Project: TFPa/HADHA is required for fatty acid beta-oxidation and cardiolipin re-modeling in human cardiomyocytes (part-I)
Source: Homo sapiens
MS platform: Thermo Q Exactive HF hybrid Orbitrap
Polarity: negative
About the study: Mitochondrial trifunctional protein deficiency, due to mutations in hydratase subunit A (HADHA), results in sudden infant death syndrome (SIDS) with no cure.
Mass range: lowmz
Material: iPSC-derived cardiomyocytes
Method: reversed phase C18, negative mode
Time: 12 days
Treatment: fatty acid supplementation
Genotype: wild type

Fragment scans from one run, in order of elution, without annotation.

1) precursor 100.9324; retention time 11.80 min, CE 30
strong (>30%): 99.9246 100.9324
weak (<5%): 100.9528

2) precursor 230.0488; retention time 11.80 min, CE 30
strong (>30%): 184.0432 218.7210
medium (5-30%): 79.6743 82.7244 87.9634 221.3499

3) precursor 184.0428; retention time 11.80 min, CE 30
strong (>30%): 184.0428
medium (5-30%): 76.9687 166.0320
weak (<5%): 78.9844 94.9796 182.0273

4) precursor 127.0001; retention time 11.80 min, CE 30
strong (>30%): 90.0081

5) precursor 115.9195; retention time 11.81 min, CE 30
strong (>30%): 115.9195
medium (5-30%): 89.0135 99.9246

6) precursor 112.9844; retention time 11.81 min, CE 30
strong (>30%): 81.2568 92.8927 100.8758

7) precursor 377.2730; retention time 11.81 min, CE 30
strong (>30%): 215.6237
medium (5-30%): 89.5226 236.6051

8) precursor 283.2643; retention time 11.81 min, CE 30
strong (>30%): 283.2643
weak (<5%): 213.0763

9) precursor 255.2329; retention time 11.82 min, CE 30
strong (>30%): 255.2329
weak (<5%): 255.1696 255.2832 255.2977 255.3077

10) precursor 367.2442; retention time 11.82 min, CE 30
strong (>30%): 213.1677
medium (5-30%): 116.8450 174.9917 202.9870 350.1831

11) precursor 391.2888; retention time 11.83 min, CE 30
strong (>30%): 216.5441 331.2660
medium (5-30%): 150.5663 151.3833 176.4910 194.5129 216.5685 222.2092 225.9084

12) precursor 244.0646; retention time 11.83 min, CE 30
strong (>30%): 100.9324 115.9195 158.9745 184.0428
medium (5-30%): 166.0324 217.9003

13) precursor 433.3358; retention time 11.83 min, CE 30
strong (>30%): 283.2639 331.2675 351.2494 373.3157
medium (5-30%): 76.0510 83.8707 137.8473 360.3307

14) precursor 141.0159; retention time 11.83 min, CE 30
strong (>30%): 78.0975

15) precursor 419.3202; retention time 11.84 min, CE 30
strong (>30%): 85.2429 86.6452 133.1218 217.6780 255.2344 301.2551

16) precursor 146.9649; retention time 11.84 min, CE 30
strong (>30%): 71.4713 79.4564 87.6108 119.6276

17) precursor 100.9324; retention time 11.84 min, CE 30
strong (>30%): 99.9246 100.9324

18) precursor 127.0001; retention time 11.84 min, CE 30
strong (>30%): 101.7200

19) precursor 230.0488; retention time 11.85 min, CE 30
strong (>30%): 72.0825 81.7603 91.4718 116.3662 116.7457 157.5808 184.0422 220.6522

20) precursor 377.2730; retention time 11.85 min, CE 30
strong (>30%): 72.0266 158.0555 217.9358 288.0776

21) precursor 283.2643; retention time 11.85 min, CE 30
strong (>30%): 283.2642
weak (<5%): 70.8141

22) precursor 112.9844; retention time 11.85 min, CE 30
strong (>30%): 73.1408 85.8510

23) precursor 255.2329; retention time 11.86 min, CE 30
strong (>30%): 255.2329
weak (<5%): 213.0717

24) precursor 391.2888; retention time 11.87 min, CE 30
strong (>30%): 331.2694
medium (5-30%): 304.2476 306.1548 387.3619

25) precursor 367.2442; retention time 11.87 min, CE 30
strong (>30%): 213.1561 213.1813
medium (5-30%): 109.8573 115.9193 304.2586

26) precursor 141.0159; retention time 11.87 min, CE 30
strong (>30%): 121.1049 126.5290 133.4395

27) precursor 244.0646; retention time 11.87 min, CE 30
strong (>30%): 100.9324 115.9196 158.9747 184.0429
medium (5-30%): 166.0318 217.9008
weak (<5%): 116.9273

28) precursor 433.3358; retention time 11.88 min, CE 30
strong (>30%): 127.0003 283.2647 331.2701 354.7707 373.3134
medium (5-30%): 92.9548 201.0118 351.2525 390.1193 397.9012

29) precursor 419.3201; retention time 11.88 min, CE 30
strong (>30%): 89.1145 99.0441 113.0597 255.2320 311.8747 331.2695 347.0145 354.0913 403.8729

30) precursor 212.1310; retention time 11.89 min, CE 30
strong (>30%): 141.0005 146.0965 148.1121
medium (5-30%): 92.0494 134.0266 136.0427 156.0115

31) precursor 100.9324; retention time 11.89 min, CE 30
strong (>30%): 99.9246 100.9324

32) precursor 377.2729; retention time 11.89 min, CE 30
strong (>30%): 119.8808 168.0381 197.0451 233.9196 375.4356

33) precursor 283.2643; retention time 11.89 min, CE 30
strong (>30%): 283.2643
weak (<5%): 70.8142

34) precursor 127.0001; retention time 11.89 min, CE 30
strong (>30%): 71.6463 81.0622 81.4027 88.3623 101.2374 109.3847

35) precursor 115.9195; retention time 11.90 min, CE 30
strong (>30%): 115.9196
medium (5-30%): 89.0132 99.9246

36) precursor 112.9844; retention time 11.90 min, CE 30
strong (>30%): 72.0071 76.0819 77.9968 83.1086 84.0147 85.0286 88.8863 93.8924 95.0422 95.9120 95.9194 95.9508 102.0990 103.0286

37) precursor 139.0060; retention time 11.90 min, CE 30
strong (>30%): 96.9589 139.0060

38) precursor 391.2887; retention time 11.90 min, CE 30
strong (>30%): 216.2626 331.2684
medium (5-30%): 93.9558

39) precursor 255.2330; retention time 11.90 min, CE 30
strong (>30%): 255.2330
weak (<5%): 213.0898

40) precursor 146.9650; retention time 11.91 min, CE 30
strong (>30%): 74.4365 81.4899 115.1612 121.7416 125.0391

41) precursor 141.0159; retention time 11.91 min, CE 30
strong (>30%): 83.1079 85.8931 86.9932 93.9092 99.9251 101.9837 107.0555 110.0871 111.8962 113.9579 114.0772 123.0247 125.0262 131.1195 135.8797 137.0655

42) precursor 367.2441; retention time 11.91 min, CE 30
strong (>30%): 213.1577 213.1824
medium (5-30%): 237.2978 304.2400 333.6516

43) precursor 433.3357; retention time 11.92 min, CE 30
strong (>30%): 87.0069 283.2629 331.2664 373.3109
medium (5-30%): 72.0561 400.7817

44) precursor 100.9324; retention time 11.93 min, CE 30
strong (>30%): 99.9246 100.9324

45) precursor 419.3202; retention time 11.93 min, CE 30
strong (>30%): 213.4726
medium (5-30%): 193.7897 293.6804

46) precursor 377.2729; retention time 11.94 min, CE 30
strong (>30%): 123.8777 140.1054 222.7729 341.0204

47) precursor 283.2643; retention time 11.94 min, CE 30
strong (>30%): 283.2643
weak (<5%): 70.8141

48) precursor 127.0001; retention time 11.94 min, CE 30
strong (>30%): 107.9416 108.2629

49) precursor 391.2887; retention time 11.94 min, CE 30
strong (>30%): 331.2676
medium (5-30%): 216.2646 317.2249 330.8411

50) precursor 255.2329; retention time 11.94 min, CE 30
strong (>30%): 255.2329
weak (<5%): 213.0926

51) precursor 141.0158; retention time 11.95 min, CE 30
strong (>30%): 92.6787 113.6564 136.0721

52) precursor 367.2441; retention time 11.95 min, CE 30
strong (>30%): 158.9737 205.9968 220.0192

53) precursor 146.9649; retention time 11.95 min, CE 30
strong (>30%): 80.0500 117.1006

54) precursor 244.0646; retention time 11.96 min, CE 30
strong (>30%): 100.9324 115.9195 158.9745 184.0428
medium (5-30%): 166.0317 217.9005

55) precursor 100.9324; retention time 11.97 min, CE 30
strong (>30%): 100.9324
weak (<5%): 83.9296

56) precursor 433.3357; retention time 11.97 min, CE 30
strong (>30%): 283.2643 331.2663 373.3155
medium (5-30%): 180.7775 228.7703 304.2480 431.2064

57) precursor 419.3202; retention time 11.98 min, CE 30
strong (>30%): 136.1046 218.0591 255.2328 283.2609 337.2347

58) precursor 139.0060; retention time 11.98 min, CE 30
strong (>30%): 96.9589 139.0059

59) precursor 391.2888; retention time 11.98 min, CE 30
strong (>30%): 214.1570 214.1816 331.2665
medium (5-30%): 100.3609 106.3116 112.8274

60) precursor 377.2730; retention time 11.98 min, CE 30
strong (>30%): 215.6098 215.6336
medium (5-30%): 124.1718 136.8672 183.2797 188.1455 234.4960

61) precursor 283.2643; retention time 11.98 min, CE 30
strong (>30%): 283.2643
weak (<5%): 70.8142

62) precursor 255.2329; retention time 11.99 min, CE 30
strong (>30%): 255.2329
weak (<5%): 255.1688 255.2968 255.3144

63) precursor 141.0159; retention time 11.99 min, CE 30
strong (>30%): 88.6634 111.9393 114.0088
